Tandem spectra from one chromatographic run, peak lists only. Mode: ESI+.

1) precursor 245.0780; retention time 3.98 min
mz 120.005 intens 100
mz 171.111 intens 37
mz 181.094 intens 24
mz 185.016 intens 12
mz 197.169 intens 8
mz 198.158 intens 16
mz 198.904 intens 14
mz 200.979 intens 11
mz 213.118 intens 52
mz 216.260 intens 16
mz 217.025 intens 88
mz 226.062 intens 36
mz 227.100 intens 82
mz 228.138 intens 19

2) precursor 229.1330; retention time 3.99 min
mz 116.047 intens 4
mz 117.957 intens 11
mz 153.964 intens 4
mz 155.000 intens 31
mz 169.036 intens 8
mz 181.051 intens 19
mz 182.989 intens 100
mz 184.932 intens 5
mz 187.120 intens 4
mz 193.144 intens 5
mz 197.073 intens 23
mz 201.159 intens 30
mz 210.979 intens 92
mz 212.031 intens 25

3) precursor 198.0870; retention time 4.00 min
mz 69.956 intens 14
mz 71.919 intens 18
mz 109.970 intens 10
mz 123.994 intens 10
mz 140.968 intens 18
mz 151.951 intens 21
mz 156.074 intens 6
mz 165.147 intens 6
mz 165.930 intens 18
mz 169.088 intens 100
mz 170.019 intens 22
mz 178.998 intens 19
mz 180.009 intens 56
mz 181.031 intens 19

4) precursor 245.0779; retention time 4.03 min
mz 119.955 intens 100
mz 171.025 intens 36
mz 181.098 intens 20
mz 185.071 intens 15
mz 198.036 intens 13
mz 198.976 intens 21
mz 200.138 intens 19
mz 201.034 intens 12
mz 213.101 intens 45
mz 216.245 intens 19
mz 217.120 intens 100
mz 226.115 intens 44
mz 227.116 intens 65
mz 228.115 intens 16

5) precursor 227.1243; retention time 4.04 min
mz 69.887 intens 6
mz 117.883 intens 9
mz 155.034 intens 26
mz 168.914 intens 7
mz 181.050 intens 16
mz 182.948 intens 98
mz 185.003 intens 5
mz 187.198 intens 6
mz 196.997 intens 33
mz 199.034 intens 6
mz 200.090 intens 6
mz 201.062 intens 34
mz 210.945 intens 100
mz 212.087 intens 30

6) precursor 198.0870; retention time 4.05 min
mz 70.052 intens 9
mz 71.988 intens 19
mz 109.963 intens 10
mz 123.897 intens 14
mz 140.976 intens 20
mz 151.979 intens 25
mz 153.046 intens 7
mz 156.023 intens 8
mz 165.880 intens 21
mz 168.995 intens 100
mz 170.029 intens 19
mz 179.184 intens 23
mz 180.024 intens 65
mz 181.019 intens 19

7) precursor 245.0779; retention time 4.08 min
mz 119.976 intens 100
mz 170.968 intens 41
mz 181.183 intens 14
mz 185.098 intens 11
mz 199.154 intens 17
mz 201.094 intens 7
mz 202.983 intens 7
mz 212.243 intens 20
mz 213.074 intens 33
mz 215.258 intens 7
mz 217.046 intens 94
mz 226.248 intens 31
mz 227.060 intens 64
mz 228.152 intens 20

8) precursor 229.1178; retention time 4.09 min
mz 98.057 intens 4
mz 118.058 intens 8
mz 154.960 intens 24
mz 175.115 intens 4
mz 176.114 intens 5
mz 181.111 intens 16
mz 182.962 intens 100
mz 193.118 intens 6
mz 194.164 intens 4
mz 196.942 intens 29
mz 198.924 intens 9
mz 201.101 intens 35
mz 210.885 intens 88
mz 212.123 intens 30

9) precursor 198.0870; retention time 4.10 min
mz 109.999 intens 11
mz 124.020 intens 12
mz 134.082 intens 7
mz 140.847 intens 21
mz 151.961 intens 18
mz 152.946 intens 6
mz 155.995 intens 7
mz 164.960 intens 9
mz 165.987 intens 15
mz 169.020 intens 100
mz 169.999 intens 24
mz 179.011 intens 18
mz 179.983 intens 61
mz 181.089 intens 20

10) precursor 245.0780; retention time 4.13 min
mz 119.986 intens 100
mz 171.123 intens 61
mz 181.070 intens 23
mz 182.975 intens 9
mz 184.863 intens 14
mz 198.210 intens 14
mz 199.134 intens 25
mz 209.017 intens 10
mz 212.044 intens 15
mz 213.088 intens 43
mz 217.137 intens 98
mz 226.018 intens 40
mz 227.124 intens 78
mz 228.101 intens 24

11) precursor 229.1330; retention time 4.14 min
mz 69.982 intens 9
mz 155.027 intens 25
mz 175.045 intens 8
mz 176.125 intens 10
mz 180.973 intens 24
mz 182.930 intens 99
mz 186.205 intens 6
mz 193.060 intens 21
mz 194.106 intens 9
mz 197.021 intens 27
mz 198.999 intens 11
mz 201.000 intens 28
mz 211.041 intens 100
mz 212.067 intens 27

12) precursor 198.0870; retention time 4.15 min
mz 70.008 intens 11
mz 71.931 intens 16
mz 109.931 intens 9
mz 124.066 intens 7
mz 134.101 intens 6
mz 141.016 intens 19
mz 150.973 intens 6
mz 151.992 intens 20
mz 165.918 intens 11
mz 168.959 intens 100
mz 170.020 intens 20
mz 178.961 intens 14
mz 179.934 intens 58
mz 181.050 intens 16

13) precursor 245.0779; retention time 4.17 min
mz 112.915 intens 10
mz 119.925 intens 93
mz 171.068 intens 39
mz 181.138 intens 22
mz 183.074 intens 9
mz 185.020 intens 22
mz 198.053 intens 10
mz 199.240 intens 14
mz 201.008 intens 10
mz 212.967 intens 39
mz 214.908 intens 8
mz 217.144 intens 100
mz 226.111 intens 52
mz 227.033 intens 57

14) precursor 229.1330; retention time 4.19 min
mz 153.994 intens 11
mz 154.951 intens 27
mz 175.144 intens 20
mz 176.156 intens 14
mz 181.123 intens 17
mz 183.003 intens 91
mz 193.049 intens 32
mz 194.059 intens 30
mz 197.005 intens 23
mz 200.224 intens 8
mz 201.087 intens 33
mz 210.263 intens 54
mz 211.073 intens 100
mz 212.084 intens 43

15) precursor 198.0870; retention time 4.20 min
mz 69.921 intens 14
mz 71.961 intens 20
mz 109.919 intens 10
mz 123.968 intens 9
mz 141.045 intens 23
mz 151.998 intens 18
mz 156.021 intens 9
mz 164.956 intens 10
mz 166.009 intens 19
mz 169.044 intens 100
mz 170.023 intens 24
mz 179.061 intens 19
mz 180.055 intens 63
mz 181.083 intens 21

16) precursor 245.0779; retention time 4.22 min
mz 119.963 intens 83
mz 171.040 intens 36
mz 181.013 intens 35
mz 196.986 intens 10
mz 198.989 intens 28
mz 200.023 intens 8
mz 201.022 intens 7
mz 212.207 intens 9
mz 213.050 intens 52
mz 215.025 intens 7
mz 217.149 intens 100
mz 226.113 intens 73
mz 227.096 intens 86
mz 228.088 intens 16

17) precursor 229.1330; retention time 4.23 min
mz 69.978 intens 7
mz 154.875 intens 23
mz 175.105 intens 22
mz 176.121 intens 29
mz 181.037 intens 15
mz 182.952 intens 93
mz 193.056 intens 31
mz 194.179 intens 25
mz 197.128 intens 18
mz 199.008 intens 8
mz 201.022 intens 24
mz 210.194 intens 46
mz 211.029 intens 100
mz 212.039 intens 42

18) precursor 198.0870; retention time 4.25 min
mz 69.995 intens 8
mz 71.925 intens 19
mz 109.954 intens 9
mz 124.070 intens 8
mz 141.056 intens 17
mz 151.993 intens 17
mz 153.021 intens 6
mz 165.202 intens 10
mz 165.970 intens 17
mz 168.945 intens 100
mz 170.064 intens 24
mz 178.984 intens 18
mz 180.021 intens 63
mz 181.001 intens 16

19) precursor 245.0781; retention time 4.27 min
mz 120.022 intens 44
mz 170.925 intens 24
mz 181.060 intens 9
mz 185.032 intens 8
mz 198.117 intens 5
mz 199.134 intens 12
mz 200.079 intens 4
mz 213.043 intens 19
mz 215.098 intens 5
mz 216.122 intens 9
mz 217.116 intens 39
mz 226.226 intens 100
mz 227.126 intens 48
mz 227.991 intens 12

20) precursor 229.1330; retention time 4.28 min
mz 70.005 intens 7
mz 118.015 intens 6
mz 154.923 intens 18
mz 175.050 intens 23
mz 176.167 intens 27
mz 181.033 intens 13
mz 182.993 intens 70
mz 193.074 intens 50
mz 194.021 intens 33
mz 196.917 intens 23
mz 201.124 intens 23
mz 210.098 intens 44
mz 211.065 intens 100
mz 212.043 intens 44

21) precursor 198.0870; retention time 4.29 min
mz 69.901 intens 19
mz 71.915 intens 18
mz 109.971 intens 13
mz 123.989 intens 12
mz 141.007 intens 17
mz 152.003 intens 22
mz 164.916 intens 8
mz 165.983 intens 19
mz 169.081 intens 100
mz 170.096 intens 26
mz 179.036 intens 21
mz 179.995 intens 64
mz 180.957 intens 21
mz 198.090 intens 8

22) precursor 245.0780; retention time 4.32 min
mz 119.940 intens 34
mz 157.005 intens 3
mz 170.973 intens 17
mz 181.098 intens 9
mz 183.062 intens 3
mz 185.049 intens 3
mz 197.964 intens 3
mz 199.070 intens 7
mz 212.998 intens 16
mz 217.146 intens 27
mz 226.065 intens 100
mz 227.128 intens 42
mz 228.109 intens 7

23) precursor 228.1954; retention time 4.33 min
mz 69.903 intens 8
mz 154.999 intens 23
mz 168.985 intens 5
mz 175.026 intens 28
mz 176.220 intens 21
mz 181.069 intens 8
mz 183.053 intens 75
mz 193.006 intens 44
mz 194.103 intens 45
mz 197.057 intens 25
mz 198.939 intens 9
mz 200.933 intens 27
mz 211.176 intens 100
mz 212.068 intens 39

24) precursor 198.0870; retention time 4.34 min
mz 69.905 intens 13
mz 71.961 intens 15
mz 109.972 intens 10
mz 124.042 intens 9
mz 134.071 intens 7
mz 141.084 intens 19
mz 151.983 intens 17
mz 165.059 intens 7
mz 166.046 intens 19
mz 169.012 intens 100
mz 170.108 intens 30
mz 179.179 intens 24
mz 180.018 intens 57
mz 181.104 intens 18

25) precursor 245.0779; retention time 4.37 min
mz 120.011 intens 34
mz 170.937 intens 13
mz 180.941 intens 6
mz 184.985 intens 5
mz 192.010 intens 3
mz 199.101 intens 6
mz 213.086 intens 13
mz 215.178 intens 3
mz 216.982 intens 45
mz 226.094 intens 100
mz 227.077 intens 44
mz 228.132 intens 8

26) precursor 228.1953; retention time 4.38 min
mz 69.952 intens 7
mz 154.952 intens 21
mz 175.122 intens 31
mz 176.085 intens 32
mz 181.042 intens 12
mz 182.910 intens 75
mz 193.098 intens 42
mz 194.161 intens 33
mz 196.969 intens 21
mz 198.909 intens 8
mz 201.125 intens 30
mz 210.120 intens 58
mz 211.056 intens 100
mz 212.046 intens 48

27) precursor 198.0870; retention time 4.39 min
mz 70.015 intens 14
mz 71.955 intens 20
mz 109.990 intens 11
mz 123.978 intens 10
mz 141.022 intens 18
mz 151.993 intens 25
mz 156.033 intens 8
mz 165.087 intens 11
mz 166.008 intens 18
mz 168.961 intens 100
mz 170.102 intens 25
mz 178.947 intens 22
mz 179.934 intens 68
mz 180.997 intens 22

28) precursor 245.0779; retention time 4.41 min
mz 119.884 intens 32
mz 170.954 intens 12
mz 181.009 intens 8
mz 184.976 intens 5
mz 198.137 intens 6
mz 199.013 intens 7
mz 200.119 intens 4
mz 211.950 intens 4
mz 213.045 intens 12
mz 216.153 intens 4
mz 217.058 intens 30
mz 226.059 intens 100
mz 227.176 intens 34
mz 227.957 intens 4

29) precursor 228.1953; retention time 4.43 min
mz 117.884 intens 9
mz 154.927 intens 22
mz 169.113 intens 8
mz 175.117 intens 22
mz 176.163 intens 24
mz 180.962 intens 14
mz 182.958 intens 93
mz 193.142 intens 40
mz 194.166 intens 32
mz 196.987 intens 20
mz 198.925 intens 9
mz 201.087 intens 23
mz 211.086 intens 100
mz 212.026 intens 48

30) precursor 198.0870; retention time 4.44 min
mz 69.936 intens 11
mz 71.903 intens 17
mz 123.999 intens 10
mz 141.074 intens 15
mz 151.052 intens 7
mz 152.067 intens 22
mz 153.021 intens 8
mz 164.919 intens 6
mz 165.973 intens 19
mz 168.960 intens 100
mz 170.139 intens 21
mz 178.989 intens 16
mz 179.977 intens 58
mz 181.109 intens 15

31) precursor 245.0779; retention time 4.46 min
mz 120.011 intens 33
mz 170.885 intens 15
mz 181.091 intens 10
mz 182.824 intens 4
mz 184.116 intens 4
mz 185.045 intens 4
mz 199.079 intens 7
mz 200.134 intens 4
mz 211.973 intens 5
mz 212.957 intens 16
mz 216.933 intens 40
mz 226.087 intens 100
mz 227.064 intens 53
mz 228.009 intens 8

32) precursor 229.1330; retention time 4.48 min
mz 115.964 intens 6
mz 154.941 intens 23
mz 168.996 intens 5
mz 175.119 intens 11
mz 176.013 intens 16
mz 181.002 intens 17
mz 182.972 intens 88
mz 193.095 intens 32
mz 194.140 intens 19
mz 197.043 intens 23
mz 198.799 intens 11
mz 201.000 intens 26
mz 211.055 intens 100
mz 212.096 intens 40

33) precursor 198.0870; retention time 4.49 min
mz 71.920 intens 16
mz 109.936 intens 12
mz 124.010 intens 11
mz 133.992 intens 7
mz 141.109 intens 19
mz 152.101 intens 19
mz 165.024 intens 8
mz 165.933 intens 18
mz 168.973 intens 100
mz 170.020 intens 30
mz 178.959 intens 18
mz 179.978 intens 68
mz 181.083 intens 19
mz 198.085 intens 10

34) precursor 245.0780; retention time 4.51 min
mz 120.009 intens 97
mz 170.919 intens 37
mz 181.123 intens 19
mz 185.036 intens 9
mz 198.154 intens 10
mz 199.069 intens 14
mz 200.090 intens 8
mz 212.984 intens 31
mz 214.991 intens 9
mz 216.129 intens 12
mz 217.153 intens 88
mz 226.066 intens 100
mz 226.947 intens 78
mz 228.116 intens 11

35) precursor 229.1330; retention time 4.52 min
mz 70.054 intens 10
mz 154.950 intens 23
mz 175.040 intens 14
mz 176.123 intens 18
mz 181.158 intens 29
mz 182.962 intens 100
mz 187.107 intens 8
mz 193.047 intens 26
mz 194.143 intens 15
mz 197.031 intens 33
mz 199.067 intens 8
mz 201.132 intens 36
mz 211.044 intens 86
mz 212.085 intens 39

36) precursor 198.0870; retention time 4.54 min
mz 72.059 intens 17
mz 109.939 intens 9
mz 124.031 intens 9
mz 133.915 intens 6
mz 141.035 intens 20
mz 150.965 intens 6
mz 151.960 intens 20
mz 153.078 intens 7
mz 166.004 intens 17
mz 168.967 intens 100
mz 170.010 intens 20
mz 178.947 intens 19
mz 179.954 intens 61
mz 181.058 intens 19

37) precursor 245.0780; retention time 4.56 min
mz 119.941 intens 100
mz 171.018 intens 40
mz 181.018 intens 20
mz 185.067 intens 10
mz 198.018 intens 8
mz 199.019 intens 20
mz 200.105 intens 12
mz 201.083 intens 11
mz 212.133 intens 9
mz 213.096 intens 30
mz 217.126 intens 93
mz 226.082 intens 63
mz 227.098 intens 78
mz 228.183 intens 15

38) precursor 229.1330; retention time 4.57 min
mz 98.050 intens 6
mz 154.982 intens 18
mz 175.108 intens 27
mz 176.096 intens 13
mz 181.036 intens 8
mz 183.034 intens 70
mz 193.060 intens 39
mz 194.098 intens 22
mz 196.998 intens 20
mz 199.036 intens 6
mz 201.046 intens 22
mz 210.064 intens 41
mz 211.054 intens 100
mz 212.046 intens 35

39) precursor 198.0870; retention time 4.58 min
mz 110.036 intens 11
mz 123.996 intens 10
mz 141.081 intens 19
mz 150.970 intens 8
mz 152.061 intens 30
mz 153.033 intens 10
mz 165.141 intens 14
mz 166.025 intens 16
mz 169.018 intens 100
mz 170.079 intens 22
mz 178.976 intens 17
mz 179.954 intens 69
mz 181.025 intens 21
mz 198.087 intens 10

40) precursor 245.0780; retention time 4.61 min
mz 119.950 intens 59
mz 170.994 intens 33
mz 181.127 intens 18
mz 183.049 intens 9
mz 184.895 intens 11
mz 197.994 intens 7
mz 199.023 intens 17
mz 200.131 intens 12
mz 211.890 intens 6
mz 213.131 intens 30
mz 215.098 intens 7
mz 217.150 intens 59
mz 226.151 intens 100
mz 227.134 intens 58

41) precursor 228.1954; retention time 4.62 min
mz 96.942 intens 6
mz 154.944 intens 19
mz 175.087 intens 35
mz 176.136 intens 28
mz 181.028 intens 16
mz 183.040 intens 81
mz 193.031 intens 46
mz 194.078 intens 49
mz 197.055 intens 21
mz 199.059 intens 6
mz 201.129 intens 22
mz 210.091 intens 54
mz 211.044 intens 100
mz 212.078 intens 50

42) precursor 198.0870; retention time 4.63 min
mz 69.923 intens 12
mz 109.914 intens 10
mz 124.027 intens 10
mz 140.861 intens 19
mz 151.945 intens 24
mz 156.097 intens 10
mz 164.927 intens 9
mz 166.038 intens 17
mz 169.018 intens 100
mz 170.108 intens 25
mz 178.982 intens 19
mz 179.969 intens 67
mz 181.057 intens 15
mz 198.087 intens 9

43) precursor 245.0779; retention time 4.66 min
mz 120.018 intens 35
mz 170.991 intens 13
mz 181.012 intens 12
mz 184.825 intens 8
mz 198.031 intens 6
mz 198.955 intens 9
mz 200.130 intens 5
mz 201.148 intens 5
mz 203.164 intens 3
mz 213.103 intens 18
mz 217.006 intens 51
mz 226.146 intens 100
mz 227.089 intens 44
mz 227.952 intens 6

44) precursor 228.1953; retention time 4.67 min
mz 69.952 intens 7
mz 108.990 intens 5
mz 154.985 intens 15
mz 175.013 intens 40
mz 176.027 intens 21
mz 181.014 intens 8
mz 183.057 intens 47
mz 193.069 intens 49
mz 194.051 intens 32
mz 197.058 intens 17
mz 201.091 intens 13
mz 210.172 intens 60
mz 211.111 intens 100
mz 212.092 intens 27

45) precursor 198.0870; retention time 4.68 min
mz 69.943 intens 13
mz 71.913 intens 26
mz 109.954 intens 8
mz 124.002 intens 12
mz 141.050 intens 17
mz 151.143 intens 7
mz 151.998 intens 25
mz 156.001 intens 8
mz 165.997 intens 20
mz 169.040 intens 100
mz 170.023 intens 24
mz 179.017 intens 21
mz 179.993 intens 61
mz 181.049 intens 19

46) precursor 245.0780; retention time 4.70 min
mz 120.020 intens 40
mz 124.883 intens 4
mz 170.961 intens 16
mz 181.073 intens 6
mz 185.049 intens 5
mz 198.252 intens 4
mz 199.001 intens 6
mz 201.121 intens 6
mz 211.984 intens 4
mz 213.051 intens 16
mz 217.097 intens 33
mz 226.059 intens 100
mz 227.062 intens 52
mz 228.164 intens 5

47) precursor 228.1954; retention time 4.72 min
mz 69.972 intens 6
mz 151.117 intens 7
mz 154.892 intens 15
mz 175.036 intens 36
mz 176.096 intens 22
mz 181.060 intens 7
mz 183.114 intens 48
mz 193.068 intens 57
mz 194.144 intens 29
mz 197.034 intens 14
mz 201.006 intens 17
mz 210.151 intens 64
mz 211.042 intens 100
mz 212.102 intens 37

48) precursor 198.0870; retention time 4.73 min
mz 69.947 intens 15
mz 71.937 intens 18
mz 109.912 intens 10
mz 124.023 intens 12
mz 141.042 intens 21
mz 151.972 intens 25
mz 155.960 intens 9
mz 165.024 intens 9
mz 165.959 intens 16
mz 168.956 intens 100
mz 170.110 intens 25
mz 179.047 intens 19
mz 179.968 intens 63
mz 181.090 intens 21

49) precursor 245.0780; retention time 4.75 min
mz 119.895 intens 45
mz 171.000 intens 20
mz 181.095 intens 8
mz 185.066 intens 3
mz 198.025 intens 4
mz 199.067 intens 8
mz 200.092 intens 4
mz 200.960 intens 6
mz 212.017 intens 6
mz 212.971 intens 20
mz 217.111 intens 47
mz 226.043 intens 100
mz 227.046 intens 51
mz 228.161 intens 6

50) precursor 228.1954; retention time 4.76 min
mz 69.960 intens 6
mz 154.990 intens 14
mz 175.075 intens 31
mz 176.093 intens 20
mz 180.967 intens 8
mz 183.020 intens 53
mz 193.098 intens 45
mz 194.006 intens 26
mz 197.044 intens 18
mz 198.895 intens 6
mz 201.140 intens 17
mz 210.056 intens 52
mz 211.059 intens 100
mz 212.147 intens 38

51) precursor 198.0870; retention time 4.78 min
mz 69.924 intens 13
mz 71.904 intens 18
mz 110.020 intens 12
mz 124.021 intens 13
mz 140.966 intens 20
mz 151.090 intens 6
mz 152.023 intens 22
mz 153.051 intens 7
mz 166.017 intens 15
mz 168.997 intens 100
mz 170.110 intens 22
mz 178.992 intens 17
mz 180.024 intens 69
mz 181.078 intens 19

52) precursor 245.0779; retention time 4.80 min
mz 119.901 intens 37
mz 170.990 intens 20
mz 181.025 intens 7
mz 184.908 intens 9
mz 191.925 intens 4
mz 199.029 intens 12
mz 200.081 intens 6
mz 201.025 intens 5
mz 212.040 intens 6
mz 212.970 intens 14
mz 216.179 intens 5
mz 217.090 intens 38
mz 226.071 intens 100
mz 227.031 intens 59

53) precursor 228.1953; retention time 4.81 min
mz 69.910 intens 7
mz 155.003 intens 17
mz 169.045 intens 7
mz 175.071 intens 36
mz 176.075 intens 29
mz 181.043 intens 12
mz 183.019 intens 66
mz 193.031 intens 46
mz 194.085 intens 42
mz 197.011 intens 18
mz 201.010 intens 21
mz 210.092 intens 50
mz 211.073 intens 100
mz 212.051 intens 45

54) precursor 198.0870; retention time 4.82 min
mz 69.897 intens 11
mz 72.010 intens 19
mz 109.964 intens 10
mz 124.004 intens 10
mz 140.908 intens 18
mz 150.855 intens 9
mz 152.022 intens 20
mz 165.003 intens 11
mz 166.016 intens 15
mz 168.959 intens 100
mz 170.071 intens 30
mz 179.014 intens 21
mz 179.944 intens 76
mz 180.970 intens 17

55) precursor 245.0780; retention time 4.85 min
mz 119.998 intens 38
mz 171.066 intens 15
mz 181.055 intens 6
mz 184.891 intens 6
mz 198.126 intens 3
mz 199.121 intens 8
mz 212.094 intens 3
mz 213.102 intens 12
mz 217.010 intens 35
mz 226.068 intens 100
mz 227.060 intens 39
mz 228.159 intens 6

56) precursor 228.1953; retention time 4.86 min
mz 69.935 intens 7
mz 155.013 intens 17
mz 168.868 intens 6
mz 175.111 intens 31
mz 176.063 intens 26
mz 181.028 intens 11
mz 183.058 intens 61
mz 192.960 intens 41
mz 194.090 intens 42
mz 196.952 intens 18
mz 200.939 intens 25
mz 210.250 intens 72
mz 211.042 intens 100
mz 212.112 intens 41

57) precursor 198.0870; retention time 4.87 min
mz 69.980 intens 16
mz 71.925 intens 18
mz 110.007 intens 9
mz 124.003 intens 11
mz 140.969 intens 19
mz 152.006 intens 25
mz 155.930 intens 7
mz 165.197 intens 10
mz 165.972 intens 14
mz 168.955 intens 100
mz 170.003 intens 27
mz 178.949 intens 21
mz 179.947 intens 65
mz 180.982 intens 14

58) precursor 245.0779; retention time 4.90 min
mz 119.995 intens 30
mz 171.040 intens 12
mz 181.177 intens 9
mz 184.991 intens 4
mz 191.962 intens 3
mz 198.083 intens 4
mz 199.026 intens 9
mz 200.102 intens 4
mz 203.092 intens 3
mz 212.056 intens 3
mz 213.062 intens 12
mz 217.081 intens 31
mz 226.058 intens 100
mz 227.061 intens 35

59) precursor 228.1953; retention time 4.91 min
mz 151.170 intens 5
mz 154.950 intens 16
mz 169.067 intens 6
mz 175.153 intens 30
mz 176.141 intens 22
mz 181.099 intens 13
mz 183.019 intens 60
mz 193.109 intens 36
mz 194.126 intens 27
mz 196.922 intens 13
mz 201.026 intens 22
mz 210.135 intens 46
mz 211.005 intens 100
mz 212.057 intens 39

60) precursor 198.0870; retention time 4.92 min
mz 71.979 intens 20
mz 110.044 intens 7
mz 123.929 intens 10
mz 140.968 intens 23
mz 151.134 intens 10
mz 152.061 intens 22
mz 152.967 intens 8
mz 156.083 intens 5
mz 166.016 intens 23
mz 169.022 intens 100
mz 169.999 intens 28
mz 179.052 intens 24
mz 180.048 intens 64
mz 181.002 intens 17

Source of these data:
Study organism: Staphylococcus aureus
Acquired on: LTQ Orbitrap XL
Preparation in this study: Staphylococcus aureus culture extracts analysed by UPLC-MS on an LTQ Orbitrap XL.
Study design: Method development to monitor quorum sensing inhibition versus growth inhibition in MRSA by UPLC-MS. Tracks agr-regulated metabolites (AIP-I, formylated delta-toxin) and a non-agr metabolite (aureusimine B) over time and under inhibitor treatment.
Data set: Targeted and Untargeted Analysis of Secondary Metabolites to Monitor Growth and Quorum Sensing Inhibition for Methicillin-resistant Staphylococcus aureus (MRSA)
Tags: virulence, agr quorum sensing, biochemometrics
